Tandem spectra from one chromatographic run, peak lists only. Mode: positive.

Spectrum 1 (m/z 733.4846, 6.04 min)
239.099, 8 / 251.091, 15 / 252.104, 8 / 261.071, 12 / 279.088, 67 / 280.083, 12 / 297.106, 17 / 353.149, 8 / 391.283, 13 / 449.209, 11 / 477.319, 11 / 479.314, 14 / 509.228, 8 / 558.376, 9 / 561.340, 27 / 562.337, 17 / 621.354, 13 / 673.459, 30 / 674.468, 10 / 730.523, 12 / 731.515, 8 / 733.483, 100

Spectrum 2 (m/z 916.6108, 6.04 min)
268.171, 18 / 314.173, 19 / 321.135, 15 / 342.178, 12 / 354.166, 14 / 360.181, 28 / 361.182, 13 / 376.179, 17 / 378.182, 13 / 418.181, 16 / 512.293, 15 / 624.425, 15 / 682.436, 13 / 684.457, 13 / 744.466, 19 / 796.573, 15 / 854.572, 24 / 855.586, 17 / 856.598, 41 / 857.594, 16 / 914.587, 32 / 916.612, 100

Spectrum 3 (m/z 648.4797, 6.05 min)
190.125, 3 / 245.112, 4 / 286.145, 13 / 287.144, 3 / 304.154, 8 / 322.165, 8 / 349.127, 3 / 350.158, 3 / 378.227, 5 / 405.190, 2 / 406.206, 2 / 423.199, 18 / 424.203, 5 / 434.285, 4 / 461.248, 4 / 479.254, 6 / 480.252, 3 / 535.322, 100 / 536.326, 32 / 537.325, 9 / 587.424, 5 / 591.379, 7

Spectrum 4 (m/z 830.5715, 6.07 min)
288.162, 12 / 295.119, 7 / 306.172, 10 / 316.156, 9 / 334.166, 22 / 352.176, 6 / 374.155, 9 / 486.280, 17 / 487.287, 6 / 546.303, 12 / 598.406, 18 / 599.407, 7 / 656.411, 9 / 658.426, 19 / 659.434, 10 / 710.530, 10 / 718.451, 12 / 768.536, 7 / 770.553, 47 / 771.554, 17 / 828.559, 24 / 830.577, 100

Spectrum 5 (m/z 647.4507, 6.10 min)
213.078, 2 / 286.144, 2 / 304.158, 1 / 322.165, 1 / 365.190, 1 / 378.228, 2 / 423.196, 5 / 424.206, 1 / 425.210, 2 / 461.244, 1 / 477.320, 3 / 479.262, 1 / 490.354, 1 / 535.322, 28 / 536.326, 8 / 537.335, 9 / 538.337, 2 / 589.438, 7 / 590.440, 1 / 591.385, 2 / 645.486, 1 / 647.447, 100

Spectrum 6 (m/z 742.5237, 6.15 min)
205.088, 11 / 212.117, 11 / 244.134, 10 / 251.091, 24 / 269.104, 23 / 290.137, 15 / 305.172, 24 / 308.148, 32 / 348.142, 11 / 460.265, 48 / 461.268, 13 / 463.226, 11 / 572.387, 82 / 573.391, 23 / 575.352, 14 / 630.395, 30 / 632.411, 27 / 635.368, 10 / 684.511, 100 / 685.516, 31 / 687.476, 29 / 742.520, 74

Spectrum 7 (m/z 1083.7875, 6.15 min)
150.133, 3 / 263.209, 5 / 270.136, 4 / 313.182, 94 / 314.181, 11 / 362.243, 7 / 485.283, 3 / 485.461, 5 / 486.266, 4 / 553.388, 100 / 554.402, 15 / 555.387, 9 / 557.392, 3 / 674.346, 6 / 745.497, 3 / 747.492, 4 / 792.432, 4 / 1015.639, 4

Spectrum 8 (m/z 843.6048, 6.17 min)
254.152, 40 / 272.164, 26 / 273.152, 17 / 279.088, 18 / 282.147, 34 / 300.161, 66 / 318.169, 39 / 328.153, 25 / 346.163, 79 / 364.174, 37 / 386.154, 26 / 498.279, 44 / 558.291, 28 / 610.404, 61 / 611.409, 29 / 670.420, 37 / 671.432, 26 / 722.531, 29 / 723.533, 17 / 730.445, 32 / 782.548, 100 / 783.553, 48

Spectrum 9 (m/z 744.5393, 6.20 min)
251.094, 22 / 262.145, 7 / 269.103, 8 / 290.138, 6 / 308.152, 10 / 460.265, 17 / 463.229, 6 / 515.331, 5 / 520.288, 5 / 572.391, 29 / 573.393, 9 / 575.356, 9 / 630.400, 5 / 632.415, 19 / 633.416, 8 / 635.374, 7 / 682.499, 5 / 684.517, 28 / 685.522, 17 / 687.483, 14 / 742.524, 17 / 744.541, 100

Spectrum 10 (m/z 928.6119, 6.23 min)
280.174, 16 / 298.178, 14 / 321.180, 19 / 322.169, 19 / 326.174, 32 / 344.182, 24 / 345.174, 17 / 349.181, 17 / 354.170, 16 / 372.179, 34 / 390.199, 17 / 472.189, 14 / 636.416, 19 / 696.440, 17 / 756.457, 19 / 757.490, 14 / 808.558, 36 / 847.631, 21 / 868.592, 54 / 869.613, 100 / 870.622, 22 / 928.608, 94

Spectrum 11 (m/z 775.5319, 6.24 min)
136.114, 7 / 150.130, 14 / 326.092, 3 / 391.284, 4 / 415.251, 4 / 421.140, 5 / 477.237, 5 / 533.261, 12 / 534.271, 4 / 551.280, 7 / 589.319, 9 / 645.391, 8 / 661.467, 3 / 663.405, 21 / 664.397, 13 / 665.407, 4 / 670.540, 3 / 693.987, 6 / 771.570, 5 / 772.576, 8 / 773.555, 4 / 775.527, 100

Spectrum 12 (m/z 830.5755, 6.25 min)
249.115, 21 / 277.106, 23 / 295.117, 47 / 314.138, 31 / 316.153, 34 / 334.162, 25 / 477.315, 20 / 486.280, 19 / 560.320, 19 / 647.451, 30 / 656.424, 41 / 658.420, 35 / 659.411, 19 / 710.539, 21 / 717.467, 21 / 759.573, 32 / 760.575, 33 / 770.556, 27 / 771.546, 21 / 773.517, 24 / 828.568, 48 / 830.584, 100

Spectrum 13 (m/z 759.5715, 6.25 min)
256.135, 5 / 274.137, 7 / 292.152, 6 / 302.140, 7 / 317.164, 5 / 320.150, 15 / 321.149, 7 / 423.196, 6 / 472.271, 14 / 473.261, 6 / 535.323, 15 / 536.318, 8 / 584.387, 21 / 585.396, 12 / 644.420, 14 / 647.446, 30 / 648.446, 13 / 696.512, 13 / 697.510, 10 / 756.536, 52 / 757.554, 41 / 759.576, 100

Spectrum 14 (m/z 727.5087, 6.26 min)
340.193, 1 / 382.218, 1 / 512.367, 1 / 549.335, 2 / 550.344, 2 / 601.446, 2 / 602.448, 1 / 656.479, 1 / 657.486, 3 / 658.502, 11 / 659.502, 7 / 661.466, 100 / 662.467, 26 / 663.476, 5 / 666.525, 1 / 685.422, 2 / 724.533, 1 / 725.522, 1 / 727.509, 54

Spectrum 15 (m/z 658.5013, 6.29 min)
161.060, 10 / 179.072, 10 / 189.055, 5 / 197.081, 3 / 207.066, 15 / 225.078, 41 / 226.080, 3 / 243.088, 3 / 377.194, 30 / 434.250, 13 / 437.213, 12 / 489.316, 65 / 490.316, 9 / 544.357, 4 / 546.376, 24 / 547.379, 11 / 549.339, 61 / 550.343, 7 / 601.444, 100 / 602.445, 18 / 656.485, 11 / 658.503, 97

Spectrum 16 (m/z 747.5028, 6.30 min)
205.090, 20 / 233.083, 17 / 251.094, 100 / 252.094, 19 / 269.099, 16 / 312.147, 7 / 396.266, 9 / 403.203, 8 / 442.277, 7 / 463.234, 7 / 554.400, 7 / 572.387, 7 / 575.356, 14 / 576.373, 8 / 632.417, 7 / 666.531, 22 / 687.482, 29 / 688.502, 37 / 689.510, 12 / 744.536, 23 / 745.534, 22 / 747.505, 59

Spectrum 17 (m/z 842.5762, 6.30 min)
272.164, 9 / 282.149, 18 / 300.163, 21 / 305.148, 11 / 328.154, 14 / 346.162, 30 / 347.168, 10 / 364.177, 9 / 386.156, 10 / 498.285, 18 / 558.301, 10 / 610.401, 18 / 611.406, 11 / 670.431, 15 / 722.539, 16 / 730.451, 12 / 761.607, 13 / 762.607, 11 / 782.556, 36 / 783.576, 38 / 784.585, 17 / 842.578, 100

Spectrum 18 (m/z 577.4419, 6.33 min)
150.128, 12 / 207.067, 5 / 207.182, 3 / 253.186, 6 / 269.180, 10 / 271.191, 4 / 272.201, 6 / 295.188, 9 / 319.196, 4 / 406.315, 5 / 463.292, 4 / 464.335, 4 / 515.407, 6 / 516.409, 4 / 517.435, 7 / 575.433, 29 / 577.440, 100

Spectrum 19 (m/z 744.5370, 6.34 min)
205.087, 20 / 223.102, 13 / 233.086, 16 / 251.094, 87 / 269.103, 19 / 308.148, 19 / 402.259, 12 / 458.243, 28 / 572.393, 37 / 576.419, 22 / 577.424, 42 / 630.407, 18 / 631.440, 14 / 632.405, 17 / 666.538, 13 / 682.498, 49 / 684.517, 26 / 687.478, 27 / 688.503, 51 / 741.560, 23 / 742.533, 27 / 744.543, 100

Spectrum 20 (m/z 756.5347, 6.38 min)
150.129, 30 / 246.149, 5 / 256.133, 9 / 274.144, 10 / 302.138, 4 / 320.153, 19 / 360.143, 6 / 472.268, 22 / 473.273, 5 / 501.311, 5 / 532.294, 8 / 535.316, 5 / 584.393, 19 / 585.394, 10 / 644.417, 17 / 645.415, 6 / 646.424, 3 / 647.448, 12 / 696.519, 20 / 697.518, 14 / 698.526, 3 / 756.540, 100

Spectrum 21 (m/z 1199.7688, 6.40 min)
219.177, 4 / 415.231, 1 / 472.259, 1 / 551.309, 1 / 561.426, 1 / 564.212, 1 / 619.305, 1 / 620.300, 1 / 676.362, 1 / 681.437, 1 / 703.426, 2 / 730.308, 1 / 732.425, 2 / 899.626, 2 / 900.596, 1 / 921.593, 7 / 922.588, 4 / 923.590, 2 / 1130.365, 1 / 1148.374, 1 / 1197.777, 1 / 1199.777, 100

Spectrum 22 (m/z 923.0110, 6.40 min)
250.915, 9 / 319.933, 11 / 320.911, 9 / 321.931, 30 / 341.940, 13 / 433.950, 16 / 451.957, 13 / 453.948, 29 / 454.936, 11 / 543.965, 14 / 545.957, 17 / 563.963, 12 / 565.966, 22 / 566.956, 8 / 655.966, 10 / 657.965, 14 / 675.980, 9 / 677.981, 75 / 678.981, 16 / 789.989, 84 / 791.000, 18 / 923.013, 100

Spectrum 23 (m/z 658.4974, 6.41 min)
179.074, 7 / 207.069, 19 / 225.076, 52 / 226.087, 7 / 322.127, 7 / 377.199, 33 / 432.230, 8 / 434.254, 14 / 437.219, 15 / 489.322, 37 / 490.319, 8 / 544.362, 7 / 545.349, 7 / 546.387, 25 / 547.377, 20 / 548.377, 11 / 549.341, 72 / 550.353, 9 / 601.448, 58 / 602.453, 20 / 656.488, 41 / 658.505, 100

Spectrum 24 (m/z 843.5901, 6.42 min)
282.148, 13 / 300.159, 45 / 305.149, 10 / 318.166, 10 / 328.155, 13 / 346.166, 68 / 347.169, 15 / 407.282, 15 / 518.267, 11 / 541.386, 9 / 558.299, 10 / 601.405, 16 / 602.412, 14 / 670.431, 14 / 722.537, 12 / 731.483, 16 / 732.469, 13 / 761.608, 13 / 782.553, 16 / 783.578, 20 / 784.582, 14 / 843.601, 100

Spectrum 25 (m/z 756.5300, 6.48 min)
150.129, 2 / 253.071, 1 / 256.127, 1 / 274.146, 1 / 279.144, 1 / 302.141, 1 / 320.150, 5 / 321.157, 1 / 409.311, 1 / 432.278, 1 / 472.267, 1 / 575.423, 1 / 576.437, 1 / 584.403, 1 / 644.410, 1 / 645.430, 1 / 647.449, 2 / 648.456, 1 / 696.514, 2 / 697.498, 1 / 713.448, 1 / 756.531, 100

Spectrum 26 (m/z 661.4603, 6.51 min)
187.116, 7 / 204.145, 6 / 207.064, 6 / 225.078, 22 / 320.190, 6 / 377.191, 20 / 417.276, 5 / 489.308, 14 / 490.319, 5 / 543.427, 8 / 546.370, 7 / 549.337, 36 / 550.343, 5 / 575.419, 7 / 601.439, 34 / 602.433, 6 / 657.971, 10 / 658.491, 10 / 659.498, 17 / 661.462, 100

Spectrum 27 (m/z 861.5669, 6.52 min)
201.091, 13 / 212.119, 14 / 245.086, 10 / 247.098, 12 / 259.098, 11 / 265.114, 11 / 287.093, 11 / 291.091, 11 / 293.105, 16 / 293.170, 16 / 311.117, 24 / 315.085, 9 / 333.102, 10 / 351.114, 18 / 689.422, 21 / 690.427, 10 / 749.439, 9 / 801.553, 32 / 802.553, 12 / 803.566, 28 / 858.597, 12 / 861.570, 100

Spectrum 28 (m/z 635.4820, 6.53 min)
353.226, 18 / 354.226, 5 / 575.430, 18 / 576.435, 6 / 593.420, 7 / 594.426, 7 / 601.617, 6 / 633.469, 7 / 635.485, 100

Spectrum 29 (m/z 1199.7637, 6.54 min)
219.175, 5 / 220.170, 2 / 261.188, 3 / 350.166, 4 / 463.312, 2 / 464.294, 3 / 575.432, 8 / 576.440, 4 / 648.457, 2 / 676.358, 2 / 899.619, 3 / 900.626, 2 / 902.625, 3 / 921.584, 8 / 922.580, 4 / 923.599, 2 / 942.689, 2 / 1088.677, 2 / 1195.751, 3 / 1196.745, 4 / 1197.784, 3 / 1199.778, 100

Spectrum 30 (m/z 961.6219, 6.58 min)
239.106, 25 / 257.117, 33 / 285.111, 38 / 296.166, 21 / 303.123, 70 / 313.106, 19 / 321.138, 26 / 331.117, 37 / 349.130, 80 / 367.142, 29 / 388.173, 23 / 406.184, 30 / 557.306, 27 / 614.362, 23 / 726.492, 26 / 898.633, 43 / 899.643, 24 / 901.604, 54 / 902.605, 23 / 958.653, 66 / 959.666, 76 / 961.625, 100

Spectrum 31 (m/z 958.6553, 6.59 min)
257.115, 35 / 285.113, 43 / 296.164, 19 / 303.125, 36 / 314.179, 27 / 331.115, 47 / 342.175, 21 / 349.130, 78 / 370.160, 20 / 388.175, 22 / 406.188, 29 / 614.367, 30 / 726.490, 24 / 727.493, 23 / 786.516, 26 / 838.613, 27 / 896.624, 19 / 898.648, 37 / 899.637, 21 / 901.599, 31 / 956.643, 23 / 958.661, 100

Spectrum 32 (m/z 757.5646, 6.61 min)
150.140, 5 / 283.034, 7 / 291.129, 6 / 299.065, 7 / 355.073, 6 / 376.251, 7 / 403.248, 6 / 431.250, 14 / 432.246, 11 / 472.280, 6 / 515.381, 20 / 516.379, 16 / 533.309, 6 / 534.312, 5 / 535.315, 6 / 544.352, 10 / 645.454, 22 / 646.443, 7 / 647.444, 12 / 648.447, 8 / 755.287, 7 / 757.569, 100

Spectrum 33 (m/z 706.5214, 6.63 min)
128.037, 12 / 150.130, 53 / 216.135, 15 / 260.127, 16 / 288.127, 15 / 306.148, 20 / 307.134, 10 / 316.189, 15 / 344.187, 10 / 362.202, 28 / 380.208, 18 / 436.269, 15 / 448.340, 11 / 482.276, 23 / 483.272, 18 / 550.400, 10 / 579.981, 27 / 594.401, 52 / 595.409, 17 / 703.492, 13 / 704.519, 9 / 706.526, 100

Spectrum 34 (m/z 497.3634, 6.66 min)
158.963, 4 / 329.179, 5 / 495.416, 2 / 497.362, 100

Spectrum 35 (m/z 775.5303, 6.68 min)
193.083, 7 / 221.080, 4 / 249.080, 4 / 267.089, 12 / 335.229, 5 / 391.284, 4 / 435.224, 4 / 477.212, 3 / 493.267, 6 / 551.285, 6 / 552.279, 4 / 590.345, 4 / 663.402, 20 / 664.404, 7 / 665.414, 9 / 666.407, 4 / 693.984, 6 / 715.507, 6 / 717.530, 8 / 718.528, 3 / 719.480, 4 / 775.527, 100

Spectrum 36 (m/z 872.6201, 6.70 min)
259.096, 20 / 277.109, 36 / 288.159, 12 / 305.105, 39 / 323.111, 60 / 362.160, 11 / 476.226, 14 / 531.296, 12 / 588.345, 23 / 589.355, 11 / 643.422, 13 / 700.473, 27 / 701.474, 20 / 703.430, 30 / 760.493, 19 / 763.465, 14 / 812.603, 39 / 813.600, 30 / 815.564, 54 / 816.562, 20 / 870.607, 19 / 872.623, 100

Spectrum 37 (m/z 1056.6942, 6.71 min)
334.181, 15 / 338.174, 12 / 352.193, 35 / 362.175, 14 / 370.206, 13 / 380.180, 30 / 381.180, 13 / 398.197, 30 / 416.203, 13 / 426.187, 21 / 427.192, 15 / 444.199, 29 / 540.270, 16 / 712.395, 17 / 764.508, 14 / 765.503, 22 / 824.537, 19 / 825.538, 19 / 937.666, 13 / 996.685, 31 / 997.692, 27 / 1056.693, 100

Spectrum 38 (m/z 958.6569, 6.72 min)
303.125, 50 / 314.173, 24 / 331.122, 61 / 340.155, 21 / 342.174, 20 / 349.129, 67 / 360.179, 23 / 386.153, 37 / 406.196, 21 / 448.185, 22 / 614.360, 22 / 726.482, 41 / 784.503, 38 / 786.511, 27 / 790.525, 21 / 839.623, 35 / 896.603, 32 / 898.629, 58 / 899.625, 29 / 903.609, 20 / 956.646, 44 / 958.651, 100

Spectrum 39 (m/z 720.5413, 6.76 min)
234.148, 12 / 260.126, 9 / 278.139, 43 / 279.138, 9 / 280.152, 8 / 296.147, 12 / 306.133, 9 / 324.144, 43 / 390.266, 15 / 392.277, 17 / 410.283, 9 / 436.270, 23 / 437.269, 9 / 452.299, 11 / 454.280, 12 / 496.288, 71 / 497.293, 14 / 502.383, 9 / 548.396, 10 / 608.413, 95 / 609.417, 43 / 720.538, 100

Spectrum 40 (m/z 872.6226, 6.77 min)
259.101, 20 / 270.148, 11 / 277.108, 30 / 287.092, 21 / 305.103, 39 / 323.112, 52 / 362.162, 15 / 531.286, 17 / 588.356, 30 / 591.307, 11 / 643.419, 23 / 698.460, 9 / 700.473, 36 / 703.435, 14 / 755.545, 19 / 760.493, 14 / 812.601, 42 / 813.609, 18 / 815.567, 56 / 816.561, 27 / 870.611, 16 / 872.624, 100

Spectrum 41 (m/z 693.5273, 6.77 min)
150.121, 5 / 353.228, 7 / 369.219, 4 / 411.272, 25 / 412.281, 4 / 413.271, 3 / 465.238, 5 / 466.248, 4 / 577.369, 8 / 578.370, 11 / 579.368, 8 / 635.479, 4 / 640.823, 5 / 651.477, 5 / 652.446, 6 / 668.120, 5 / 689.502, 7 / 690.009, 5 / 690.500, 27 / 691.507, 18 / 693.526, 100

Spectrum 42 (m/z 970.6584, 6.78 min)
308.166, 17 / 326.178, 24 / 336.160, 12 / 344.183, 15 / 354.167, 20 / 372.178, 27 / 382.166, 9 / 400.179, 12 / 418.183, 31 / 419.185, 15 / 626.363, 17 / 738.490, 26 / 739.494, 8 / 798.508, 24 / 799.526, 8 / 850.614, 15 / 851.628, 9 / 858.527, 9 / 910.639, 40 / 911.649, 31 / 912.644, 11 / 970.660, 100

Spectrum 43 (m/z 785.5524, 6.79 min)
190.101, 2 / 279.090, 2 / 335.144, 2 / 494.342, 1 / 577.426, 2 / 591.589, 2 / 599.335, 2 / 672.449, 1 / 673.462, 1 / 674.450, 2 / 677.427, 2 / 729.542, 3 / 740.998, 1 / 778.936, 1 / 782.577, 2 / 783.545, 2 / 785.554, 100

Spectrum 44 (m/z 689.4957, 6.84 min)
179.112, 2 / 253.109, 2 / 353.116, 2 / 403.253, 2 / 404.239, 3 / 411.270, 2 / 447.248, 2 / 462.289, 1 / 465.241, 16 / 466.249, 4 / 467.267, 2 / 521.321, 2 / 577.371, 28 / 578.375, 11 / 579.378, 7 / 580.387, 3 / 599.242, 2 / 621.780, 2 / 667.775, 2 / 686.485, 2 / 687.526, 2 / 689.493, 100

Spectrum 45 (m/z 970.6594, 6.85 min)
281.171, 9 / 308.165, 18 / 326.178, 12 / 336.163, 9 / 344.181, 15 / 354.165, 35 / 356.177, 10 / 372.179, 19 / 382.162, 15 / 400.176, 21 / 418.185, 26 / 626.365, 26 / 738.494, 24 / 739.494, 12 / 798.515, 15 / 799.527, 12 / 850.622, 14 / 858.544, 9 / 910.639, 38 / 911.644, 28 / 912.659, 10 / 970.663, 100

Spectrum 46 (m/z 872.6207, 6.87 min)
231.103, 13 / 259.098, 36 / 277.105, 13 / 287.090, 36 / 289.166, 13 / 295.124, 12 / 305.102, 25 / 323.112, 41 / 362.158, 18 / 586.338, 16 / 588.345, 23 / 643.417, 11 / 700.471, 41 / 703.439, 20 / 760.495, 16 / 810.584, 14 / 812.601, 45 / 813.609, 20 / 815.565, 21 / 816.578, 15 / 870.608, 23 / 872.618, 100

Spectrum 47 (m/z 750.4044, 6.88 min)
150.129, 3 / 315.050, 3 / 331.152, 4 / 335.066, 3 / 387.213, 4 / 431.113, 3 / 487.181, 3 / 631.426, 4 / 653.315, 5 / 654.312, 3 / 655.310, 3 / 689.478, 3 / 691.483, 5 / 693.352, 27 / 694.351, 13 / 695.347, 15 / 696.353, 5 / 709.381, 100 / 710.382, 52 / 711.380, 54 / 712.384, 22 / 713.384, 4

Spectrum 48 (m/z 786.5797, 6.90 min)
187.075, 8 / 189.091, 10 / 207.102, 12 / 235.096, 9 / 261.078, 15 / 279.088, 77 / 297.098, 30 / 393.150, 13 / 505.274, 52 / 562.333, 17 / 565.296, 12 / 617.399, 71 / 618.407, 9 / 673.459, 18 / 674.461, 32 / 675.463, 8 / 677.421, 44 / 678.425, 10 / 729.524, 100 / 730.525, 22 / 784.565, 11 / 786.580, 86

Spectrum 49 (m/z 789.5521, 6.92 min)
207.103, 3 / 233.081, 3 / 251.094, 3 / 261.080, 4 / 279.088, 22 / 280.093, 3 / 297.100, 7 / 393.151, 3 / 505.275, 14 / 506.276, 6 / 562.334, 4 / 617.404, 23 / 618.404, 9 / 674.467, 5 / 677.424, 13 / 678.427, 7 / 729.527, 35 / 730.531, 16 / 731.540, 4 / 786.585, 15 / 787.589, 9 / 789.551, 100

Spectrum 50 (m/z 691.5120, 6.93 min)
353.121, 2 / 355.134, 1 / 403.248, 2 / 409.182, 1 / 421.253, 1 / 447.231, 1 / 465.247, 8 / 466.256, 2 / 467.261, 7 / 468.252, 1 / 521.303, 1 / 577.373, 17 / 578.373, 9 / 579.384, 25 / 580.390, 7 / 633.433, 1 / 635.426, 1 / 668.139, 1 / 680.004, 1 / 687.497, 1 / 689.495, 44 / 691.514, 100

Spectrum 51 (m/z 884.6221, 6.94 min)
150.130, 6 / 254.158, 6 / 282.152, 11 / 300.163, 15 / 302.174, 9 / 310.143, 6 / 328.153, 11 / 346.167, 8 / 356.154, 7 / 374.159, 20 / 488.222, 15 / 544.283, 6 / 600.353, 32 / 601.352, 8 / 712.478, 34 / 713.474, 17 / 772.495, 15 / 773.511, 6 / 824.600, 37 / 825.610, 18 / 826.621, 6 / 884.621, 100

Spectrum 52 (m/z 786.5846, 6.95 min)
189.092, 7 / 207.105, 12 / 235.097, 11 / 251.091, 7 / 261.079, 11 / 279.087, 66 / 297.098, 27 / 353.161, 9 / 393.153, 9 / 505.277, 29 / 562.337, 9 / 563.333, 7 / 617.403, 61 / 618.404, 12 / 673.463, 10 / 674.462, 22 / 677.422, 30 / 678.424, 8 / 729.527, 100 / 730.528, 21 / 784.571, 11 / 786.583, 64

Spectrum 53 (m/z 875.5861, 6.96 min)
209.082, 13 / 222.079, 11 / 241.089, 17 / 243.098, 10 / 245.080, 30 / 259.097, 37 / 269.086, 15 / 277.108, 21 / 278.109, 12 / 287.092, 49 / 288.152, 15 / 305.104, 58 / 306.108, 12 / 323.114, 100 / 324.118, 28 / 379.178, 28 / 703.428, 16 / 815.564, 34 / 816.567, 29 / 872.632, 20 / 873.628, 28 / 875.593, 40

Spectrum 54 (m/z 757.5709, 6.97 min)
302.101, 10 / 376.249, 10 / 403.268, 7 / 431.250, 21 / 432.235, 30 / 433.221, 13 / 515.378, 28 / 516.371, 11 / 544.374, 9 / 561.376, 11 / 645.441, 25 / 646.438, 8 / 647.440, 7 / 648.462, 7 / 689.497, 16 / 691.509, 36 / 692.510, 15 / 713.372, 11 / 752.568, 13 / 753.567, 9 / 754.584, 19 / 757.566, 100

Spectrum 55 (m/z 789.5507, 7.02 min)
205.086, 5 / 233.085, 9 / 251.094, 6 / 261.079, 15 / 279.088, 47 / 280.090, 6 / 297.099, 21 / 353.154, 4 / 361.238, 4 / 505.272, 16 / 506.280, 5 / 565.297, 4 / 617.401, 26 / 618.405, 7 / 677.424, 13 / 678.435, 7 / 729.529, 29 / 730.530, 12 / 731.529, 5 / 786.585, 10 / 787.590, 7 / 789.548, 100

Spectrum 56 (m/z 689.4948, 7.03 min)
279.058, 2 / 335.113, 2 / 353.116, 3 / 354.126, 3 / 391.167, 2 / 403.253, 2 / 404.245, 2 / 409.177, 3 / 449.247, 2 / 465.244, 22 / 466.248, 8 / 467.255, 3 / 533.375, 2 / 577.367, 61 / 578.375, 18 / 579.382, 14 / 580.396, 2 / 634.426, 2 / 635.446, 2 / 667.458, 3 / 667.786, 3 / 689.495, 100

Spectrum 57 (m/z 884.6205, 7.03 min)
256.174, 4 / 282.150, 8 / 300.159, 8 / 302.178, 6 / 328.155, 6 / 330.175, 5 / 346.171, 6 / 374.163, 14 / 470.211, 4 / 488.221, 9 / 489.230, 5 / 600.352, 13 / 601.362, 9 / 656.413, 4 / 712.474, 22 / 713.472, 19 / 772.499, 13 / 773.499, 5 / 824.603, 38 / 825.608, 19 / 826.610, 7 / 884.623, 100

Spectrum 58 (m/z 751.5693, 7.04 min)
150.129, 4 / 411.275, 6 / 469.314, 22 / 470.312, 6 / 695.336, 5 / 710.401, 7 / 711.374, 10 / 748.479, 5 / 751.570, 100

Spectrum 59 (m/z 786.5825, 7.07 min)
150.122, 5 / 187.077, 5 / 205.085, 6 / 233.084, 18 / 251.092, 15 / 261.074, 26 / 279.091, 100 / 280.092, 5 / 297.099, 44 / 353.160, 10 / 361.240, 9 / 505.275, 14 / 506.285, 5 / 562.333, 4 / 617.401, 32 / 618.388, 10 / 677.425, 15 / 678.438, 5 / 729.526, 40 / 730.527, 9 / 784.576, 8 / 786.580, 19

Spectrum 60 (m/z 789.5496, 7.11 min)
187.074, 9 / 205.086, 7 / 215.070, 8 / 233.079, 17 / 251.094, 10 / 261.075, 14 / 279.088, 66 / 280.089, 14 / 297.098, 27 / 298.100, 6 / 393.152, 7 / 505.270, 13 / 548.390, 10 / 565.293, 6 / 617.398, 33 / 618.398, 8 / 677.421, 13 / 678.437, 9 / 729.526, 25 / 730.525, 14 / 787.590, 5 / 789.547, 100

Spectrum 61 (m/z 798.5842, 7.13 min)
150.131, 4 / 388.166, 2 / 389.126, 2 / 444.206, 4 / 462.210, 7 / 463.217, 2 / 500.274, 4 / 518.280, 3 / 556.324, 4 / 557.335, 4 / 574.337, 27 / 575.342, 10 / 576.352, 2 / 630.403, 3 / 686.465, 29 / 687.458, 16 / 688.472, 5 / 737.819, 2 / 742.520, 2 / 795.589, 8 / 796.596, 2 / 798.590, 100

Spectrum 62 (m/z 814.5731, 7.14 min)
150.129, 14 / 255.155, 3 / 521.342, 3 / 810.559, 2 / 811.563, 2 / 812.571, 2 / 814.578, 100

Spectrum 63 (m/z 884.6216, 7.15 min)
254.156, 11 / 256.167, 7 / 328.156, 10 / 346.167, 11 / 374.157, 20 / 392.172, 7 / 534.671, 6 / 544.283, 13 / 600.349, 20 / 601.343, 8 / 602.359, 7 / 643.450, 7 / 660.368, 7 / 685.452, 7 / 698.397, 7 / 712.472, 21 / 713.484, 10 / 772.500, 11 / 773.518, 9 / 824.600, 28 / 825.605, 30 / 884.627, 100

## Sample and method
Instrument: micrOTOF-Q II
This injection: run type: blank
Study: Tomato Plant 3D Swabs with controls
Tags: plants, microbiome, soil
